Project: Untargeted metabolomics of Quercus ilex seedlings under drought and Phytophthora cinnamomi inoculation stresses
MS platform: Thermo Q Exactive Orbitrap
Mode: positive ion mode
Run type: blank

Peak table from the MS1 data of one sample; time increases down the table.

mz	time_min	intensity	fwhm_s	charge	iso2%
200.9734	10.32	2.3e5	4	-	-
298.3464	10.33	6.7e5	3	-	-
649.4483	10.33	4.5e5	4	-	-
309.2759	10.33	3.1e5	7	-	-
322.2430	10.33	3.1e5	3	-	-
389.2502	10.33	2.4e5	5	-	-
576.4152	10.33	4.3e5	7	-	-
516.8534	10.33	3.7e5	4	-	-
241.1406	10.33	2.3e5	2	-	-
614.4829	10.34	8.7e5	7	-	-
453.2922	10.34	5.4e5	7	2	-
409.7677	10.34	3.8e5	7	-	-
210.0065	10.34	2.5e5	13	-	-
167.0493	10.34	2.4e5	3	-	-
526.4304	10.35	1.2e6	6	1	-
570.4567	10.35	9.7e5	7	1	-
619.4381	10.35	9.4e5	7	-	-
482.4044	10.35	9.1e5	8	1	-
428.8013	10.35	7.3e5	6	2	-
658.5088	10.35	7.0e5	6	1	-
368.2846	10.35	6.4e5	4	-	-
394.3519	10.35	6.2e5	8	-	-
472.8275	10.35	4.3e5	6	-	-
289.2732	10.35	3.8e5	15	-	-
486.8662	10.35	3.4e5	12	-	-
233.1467	10.35	2.7e5	3	-	-
164.0011	10.35	2.4e5	3	-	-
277.2134	10.35	1.8e6	2	-	-
284.3307	10.35	1.4e6	3	1	-
179.0701	10.35	1.3e6	2	-	-
291.1951	10.35	9.2e5	2	-	-
161.0594	10.35	8.8e5	2	-	-
406.7883	10.35	6.2e5	6	2	-
127.0343	10.35	2.7e5	3	-	-
191.9713	10.35	2.2e5	2	-	-
475.3052	10.36	4.8e5	7	-	-
497.3186	10.36	3.0e5	3	-	-
387.2047	10.36	5.1e5	2	-	-
341.2082	10.36	4.4e5	1	-	-
262.9920	10.36	2.9e5	3	-	-
285.2419	10.36	2.8e5	3	-	-
133.9587	10.36	2.8e5	26	-	-
141.0902	10.36	2.7e5	4	-	-
409.2661	10.37	6.9e5	6	-	-
185.1062	10.37	2.6e5	3	-	-
153.0522	10.37	2.5e5	27	-	-
431.2788	10.38	8.2e5	6	2	-
450.8141	10.38	5.6e5	7	-	-
315.1844	10.38	5.1e5	1	-	-
369.3834	10.38	4.6e5	3	-	-
702.5352	10.38	4.2e5	7	-	-
365.2397	10.38	2.6e5	4	-	-
663.4642	10.38	9.1e5	6	-	-
387.2528	10.38	6.2e5	7	-	-
707.4904	10.38	5.3e5	7	-	-
494.8407	10.38	3.7e5	6	-	-
615.4863	10.38	2.8e5	6	-	-
182.0287	10.38	2.3e5	2	-	-
371.2185	10.39	4.6e5	2	-	-
259.0936	10.39	2.3e5	2	-	-
421.3398	10.39	8.5e5	2	-	-
399.3576	10.39	7.5e5	2	-	-
746.5614	10.39	3.3e5	6	-	-
325.2711	10.39	3.1e5	1	-	-
133.0291	10.39	2.5e5	25	-	-
170.9573	10.39	2.4e5	3	-	-
352.3206	10.40	1.0e6	3	-	-
336.3254	10.40	9.5e5	2	-	-
486.3781	10.40	3.6e5	1	-	-
203.1133	10.40	3.2e5	10	-	-
232.9171	10.40	2.9e5	4	-	-
313.2135	10.40	5.8e5	2	-	-
295.2627	10.40	4.7e5	7	-	-
387.7546	10.40	3.7e5	6	-	-
560.8709	10.40	3.0e5	4	-	-
292.2841	10.41	1.6e6	2	-	-
332.2790	10.41	9.6e5	2	-	-
353.2082	10.41	7.4e5	2	-	-
428.3725	10.41	6.6e5	2	-	-
439.2652	10.41	4.1e5	1	-	-
284.2660	10.41	2.8e5	6	-	-
319.2838	10.41	1.8e6	2	-	-
767.4121	10.41	4.3e5	1	-	-
91.0527	10.41	3.5e5	2	-	-
178.0101	10.41	3.0e5	42	-	-
97.0970	10.41	2.9e5	1	-	-
141.0498	10.41	2.8e5	3	-	-
150.0081	10.41	2.5e5	6	-	-
436.3442	10.41	2.3e5	3	-	-
308.2637	10.41	2.2e5	2	-	-
380.3365	10.42	2.2e6	2	1	-
363.3099	10.42	1.1e6	2	-	-
407.3358	10.42	3.6e5	2	-	-
644.4929	10.42	2.7e5	1	-	-
424.3622	10.42	1.6e6	2	1	-
517.3703	10.42	1.4e6	2	1	-
468.3886	10.42	1.3e6	2	1	-
512.4149	10.42	1.0e6	2	-	-
561.3966	10.42	8.6e5	2	-	-
556.4408	10.42	6.4e5	3	-	-
605.4225	10.42	6.0e5	2	-	-
303.2289	10.42	4.4e5	31	-	-
291.2290	10.42	4.1e5	20	-	-
600.4670	10.42	3.5e5	2	-	-
164.9904	10.42	2.9e5	4	-	-
250.9918	10.42	2.7e5	4	-	-
281.1722	10.42	2.2e5	4	-	-
124.0390	10.43	4.2e5	7	-	-
149.0341	10.43	3.7e5	5	-	-
182.0286	10.43	2.7e5	6	-	-
166.0640	10.43	2.5e5	2	-	-
200.9733	10.43	2.4e5	6	-	-
214.9883	10.43	2.2e5	5	-	-
361.2341	10.43	6.8e5	4	-	-
133.9593	10.43	2.9e5	8	-	-
369.2606	10.43	2.6e5	2	-	-
409.1135	10.43	2.5e5	9	-	-
133.0395	10.43	2.5e5	6	-	-
377.2282	10.44	4.8e5	2	-	-
269.2471	10.44	4.6e5	3	-	-
285.1669	10.44	2.6e5	6	-	-
251.1248	10.44	2.4e5	4	-	-
309.2395	10.44	1.4e6	3	-	-
267.2289	10.44	1.2e6	6	-	-
335.2210	10.44	1.1e6	3	-	-
399.2103	10.44	8.9e5	2	-	-
124.9756	10.44	3.4e5	49	-	-
209.0779	10.44	3.2e5	8	-	-
298.8769	10.44	2.9e5	7	-	-
187.0935	10.44	2.8e5	6	-	-
366.8643	10.44	2.5e5	4	-	-
125.0959	10.44	2.2e5	2	-	-
201.1189	10.44	2.1e5	2	-	-
132.0653	10.45	3.1e5	20	-	-
185.0056	10.45	2.8e5	8	-	-
232.9170	10.45	2.8e5	4	-	-
403.1905	10.45	2.5e5	5	-	-
346.9570	10.45	2.4e5	4	-	-
124.9721	10.45	2.1e5	2	-	-
249.1826	10.45	2.6e5	4	-	-
369.1279	10.45	2.1e5	2	-	-
295.2240	10.46	1.1e6	2	-	-
385.1775	10.46	3.1e5	3	-	-
241.1404	10.46	2.8e5	1	-	-
365.2654	10.46	2.6e5	2	-	-
203.1832	10.46	2.6e5	3	-	-
167.9877	10.46	2.5e5	4	-	-
176.9825	10.46	2.6e5	3	-	-
253.1771	10.46	2.4e5	6	-	-
217.0467	10.46	2.3e5	3	-	-
301.1589	10.46	2.3e5	6	-	-
302.2449	10.47	2.1e6	2	1	-
280.2630	10.47	8.1e5	2	-	-
313.1769	10.47	3.2e5	2	-	-
140.9954	10.47	2.8e5	4	-	-
559.1303	10.48	4.0e5	3	-	-
306.2998	10.48	3.4e5	3	-	-
133.0395	10.48	2.7e5	6	-	-
146.0026	10.48	2.6e5	6	-	-
327.2289	10.48	8.5e5	3	-	-
107.0700	10.48	8.1e5	4	-	-
554.1752	10.48	3.4e5	2	-	-
153.0518	10.48	2.7e5	3	-	-
292.2604	10.49	7.8e5	2	-	-
270.2787	10.49	7.0e5	2	-	-
313.2731	10.49	4.0e5	7	-	-
431.2786	10.49	3.6e5	2	-	-
333.2758	10.49	3.1e5	3	-	-
428.8012	10.49	2.9e5	4	-	-
406.7884	10.49	2.7e5	3	-	-
299.2576	10.49	2.3e5	5	-	-
151.0961	10.49	1.3e6	3	-	-
333.2993	10.49	5.7e5	4	-	-
702.5346	10.49	4.0e5	4	-	-
501.3387	10.49	3.7e5	1	-	-
89.0595	10.49	3.3e5	5	-	-
413.3229	10.49	2.9e5	2	-	-
269.0968	10.49	2.8e5	11	-	-
130.0173	10.49	2.7e5	4	-	-
349.2707	10.49	2.5e5	3	-	-
109.0630	10.49	2.2e5	4	-	-
377.3254	10.50	1.9e6	3	1	-
619.4381	10.50	1.5e6	5	1	-
195.1224	10.50	8.2e5	3	-	-
658.5090	10.50	7.3e5	5	-	-
465.3775	10.50	6.9e5	3	-	-
707.4904	10.50	4.2e5	4	-	-
409.2660	10.50	3.9e5	4	-	-
664.4670	10.50	3.7e5	3	-	-
223.0936	10.50	2.7e5	5	-	-
191.9713	10.50	2.6e5	4	-	-
133.0291	10.50	2.6e5	6	-	-
237.0740	10.50	2.4e5	2	-	-
570.4564	10.50	2.0e6	4	1	-
457.3127	10.50	5.4e5	2	-	-
509.4035	10.50	4.3e5	2	-	-
325.2710	10.50	3.1e5	11	-	-
267.1926	10.50	2.8e5	5	-	-
155.0006	10.50	2.2e5	5	-	-
614.4827	10.51	1.1e6	4	1	-
413.2865	10.51	6.8e5	2	-	-
239.1483	10.51	3.8e5	3	-	-
262.9921	10.51	3.1e5	10	-	-
185.0778	10.51	3.1e5	40	-	-
421.3514	10.51	7.5e5	4	-	-
369.2603	10.52	9.0e5	2	-	-
131.1621	10.52	2.5e5	3	-	-
107.0370	10.52	2.9e5	10	-	-
267.1198	10.52	2.8e5	8	-	-
324.2162	10.52	2.7e5	8	-	-
425.2866	10.53	3.5e5	3	-	-
210.0065	10.53	3.2e5	14	-	-
365.2655	10.53	2.8e5	3	-	-
167.0492	10.53	2.7e5	2	-	-
415.2134	10.53	1.9e6	2	1	30
325.2345	10.53	1.9e6	2	-	-
346.3310	10.53	1.7e6	2	-	-
93.0544	10.53	1.3e6	282	-	-
383.2635	10.53	1.3e6	2	1	-
360.3467	10.53	1.2e6	2	-	-
247.2416	10.53	1.2e6	2	-	-
84.3165	10.53	9.2e5	2	-	-
344.3152	10.53	7.2e5	2	-	-
467.2283	10.53	6.8e5	2	-	-
432.2525	10.53	4.6e5	2	-	-
329.3048	10.53	4.3e5	1	-	-
335.2916	10.53	3.7e5	3	-	-
181.0013	10.53	3.6e5	6	-	-
227.1247	10.53	2.9e5	20	-	-
331.1582	10.53	2.4e5	3	-	-
473.2452	10.54	1.1e6	2	-	-
321.2974	10.54	5.2e5	2	-	-
387.2528	10.54	2.8e5	2	-	-
168.0257	10.54	2.6e5	3	-	-
206.0889	10.54	2.5e5	3	-	-
227.2001	10.54	2.4e5	3	-	-
403.1905	10.54	3.1e5	10	-	-
248.9371	10.54	2.6e5	6	-	-
130.0173	10.54	2.6e5	2	-	-
405.2027	10.55	6.6e5	2	-	-
164.9900	10.55	3.5e5	13	-	-
259.0936	10.55	2.6e5	9	-	-
158.9974	10.55	3.5e5	18	-	-
225.9993	10.55	3.3e5	10	-	-
150.0081	10.56	2.3e5	5	-	-
107.0370	10.56	2.2e5	3	-	-
471.3283	10.56	3.4e5	2	-	-
781.4274	10.56	3.2e5	1	-	-
223.0485	10.56	2.4e5	4	-	-
427.3024	10.57	6.6e5	2	-	-
375.3224	10.57	4.4e5	1	-	-
361.2340	10.57	3.6e5	2	-	-
133.0393	10.57	2.8e5	2	-	-
316.2113	10.57	2.5e5	2	-	-
201.1170	10.57	2.4e5	3	-	-
309.2761	10.58	3.3e5	5	-	-
591.2704	10.58	3.1e5	4	-	-
215.9476	10.58	2.7e5	7	-	-
554.8536	10.58	2.4e5	3	-	-
109.1009	10.58	2.3e5	1	-	-
291.2291	10.58	3.3e5	6	-	-
377.2655	10.59	1.7e6	2	1	-
383.2760	10.59	9.9e5	2	-	-
340.3932	10.59	5.6e5	3	-	-
85.9628	10.59	2.2e5	4	-	-
409.1135	10.59	3.9e5	4	-	-
140.9955	10.59	2.8e5	7	-	-
109.0627	10.59	2.5e5	9	-	-
89.9607	10.59	2.5e5	5	-	-
162.9068	10.60	2.9e5	10	-	-
111.0803	10.60	2.3e5	3	-	-
267.1927	10.60	3.2e5	19	-	-
317.1785	10.60	2.6e5	2	-	-
130.0174	10.60	2.5e5	4	-	-
199.1299	10.60	2.2e5	3	-	-
200.9733	10.60	2.2e5	5	-	-
303.2289	10.61	3.4e5	3	-	-
322.9511	10.61	2.5e5	6	-	-
217.0467	10.61	2.4e5	7	-	-
249.1827	10.61	2.3e5	4	-	-
116.9900	10.61	9.3e5	9	-	-
133.0395	10.61	3.1e5	3	-	-
124.9721	10.61	2.9e5	5	-	-
191.9713	10.61	2.9e5	3	-	-
628.8579	10.61	2.5e5	5	-	-
566.8877	10.61	2.3e5	3	-	-
322.2711	10.62	1.8e6	2	-	-
300.2893	10.62	5.9e5	2	-	-
230.9348	10.62	2.2e5	3	-	-
89.1152	10.62	2.4e5	6	-	-
160.0453	10.62	2.4e5	7	-	-
147.0843	10.62	2.3e5	3	-	-
270.9099	10.63	2.2e5	5	-	-
124.0390	10.63	3.0e5	11	-	-
141.0907	10.63	3.0e5	25	-	-
176.9826	10.64	2.4e5	7	-	-
295.2240	10.64	4.7e5	4	-	-
285.1668	10.64	2.6e5	4	-	-
227.0886	10.65	2.7e5	6	-	-
414.2689	10.65	2.5e5	7	-	-
167.0493	10.65	2.1e5	5	-	-
335.2550	10.65	2.2e6	3	1	-
281.2451	10.65	6.3e5	6	-	-
223.0936	10.65	3.0e5	10	-	-
300.9042	10.65	2.9e5	6	-	-
164.0011	10.65	2.4e5	8	-	-
143.0676	10.65	2.3e5	6	-	-
241.1770	10.65	2.3e5	4	-	-
164.9912	10.65	2.3e5	5	-	-
109.1009	10.65	2.2e5	2	-	-
161.0958	10.65	2.2e5	2	-	-
128.1431	10.65	2.1e5	5	-	-
176.9223	10.66	7.6e5	70	-	-
416.4243	10.66	4.2e5	2	-	-
167.9878	10.66	2.7e5	3	-	-
155.0006	10.66	2.6e5	7	-	-
71.9880	10.66	2.5e5	3	-	-
152.0457	10.66	2.1e5	5	-	-
149.0057	10.67	1.5e6	63	-	-
293.9341	10.67	3.3e5	270	-	-
127.0476	10.67	3.0e5	5	-	-
376.3177	10.67	1.1e6	2	-	-
375.2860	10.67	3.6e5	2	-	-
223.1299	10.67	3.0e5	5	-	-
248.9371	10.67	2.4e5	3	-	-
633.4535	10.68	6.3e5	4	-	-
677.4801	10.68	3.1e5	4	-	-
294.8876	10.68	2.5e5	3	-	-
589.4277	10.68	1.1e6	4	1	-
628.4985	10.68	5.3e5	3	-	-
237.0739	10.68	2.2e5	3	-	-
545.4014	10.69	1.8e6	5	1	-
584.4721	10.69	8.0e5	4	-	-
365.2656	10.69	5.7e5	6	-	-
427.3025	10.69	4.1e5	5	-	-
395.2761	10.69	3.7e5	3	-	-
106.0403	10.69	2.8e5	8	-	-
171.1375	10.69	2.1e5	4	-	-
496.4200	10.69	1.8e6	3	1	-
452.3938	10.69	1.8e6	3	1	-
364.3414	10.69	1.6e6	3	-	-
303.2314	10.69	1.5e6	3	1	-
540.4461	10.69	1.4e6	3	1	-
391.3411	10.69	8.4e5	3	-	-
151.0961	10.69	7.6e5	4	-	-
195.1225	10.69	4.3e5	4	-	-
435.3675	10.69	3.6e5	1	-	-
349.2707	10.69	2.7e5	7	-	-
397.2919	10.69	2.7e5	5	-	-
351.2864	10.70	3.4e5	3	-	-
316.2115	10.70	2.8e5	9	-	-
362.8746	10.70	2.2e5	4	-	-
663.5635	10.70	6.2e5	2	-	-
267.1564	10.70	2.3e5	10	-	-
291.2291	10.71	4.4e5	3	-	-
227.0886	10.71	2.9e5	5	-	-
340.8929	10.71	2.8e5	14	-	-
89.1152	10.71	2.7e5	2	-	-
181.0006	10.71	2.7e5	11	-	-
85.9628	10.71	2.3e5	3	-	-
158.9974	10.71	2.7e5	4	-	-
265.1792	10.72	5.5e5	3	-	-
215.9477	10.72	2.7e5	3	-	-
133.0394	10.72	2.6e5	4	-	-
131.1622	10.72	2.5e5	10	-	-
71.9880	10.72	2.4e5	3	-	-
174.0814	10.72	2.4e5	11	-	-
249.1845	10.72	2.2e6	2	-	-
361.2343	10.72	2.1e6	2	1	-
161.0958	10.72	6.0e5	2	-	-
320.2347	10.72	5.9e5	2	-	-
159.9691	10.72	4.6e5	17	-	-
367.2449	10.72	3.6e5	1	-	-
153.9480	10.72	2.7e5	3	-	-
251.1249	10.72	2.4e5	5	-	-
241.1041	10.72	2.3e5	4	-	-
389.2504	10.73	2.8e5	5	-	-
346.9569	10.73	2.6e5	4	-	-
347.2550	10.73	4.5e5	6	-	-
628.1938	10.73	4.1e5	2	-	-
270.2787	10.73	3.8e5	3	-	-
633.1490	10.73	3.6e5	2	-	-
201.0998	10.73	2.9e5	2	-	-
193.1309	10.73	2.7e5	4	-	-
241.1769	10.73	2.4e5	2	-	-
116.9898	10.74	8.1e5	11	-	-
449.3709	10.74	4.3e5	2	-	-
427.3887	10.74	3.8e5	1	-	-
321.2762	10.74	2.2e5	3	-	-
167.9824	10.75	4.3e5	115	-	-
133.0394	10.75	3.1e5	4	-	-
307.2242	10.75	2.8e5	4	-	-
96.0418	10.75	2.6e5	3	-	-
315.1772	10.75	2.5e5	2	-	-
429.3179	10.75	2.4e5	3	-	-
76.0755	10.75	2.4e5	4	-	-
123.0995	10.75	2.3e5	3	-	-
206.0107	10.75	2.2e5	3	-	-
415.2361	10.75	1.9e6	2	1	-
369.2396	10.75	1.4e6	2	-	-
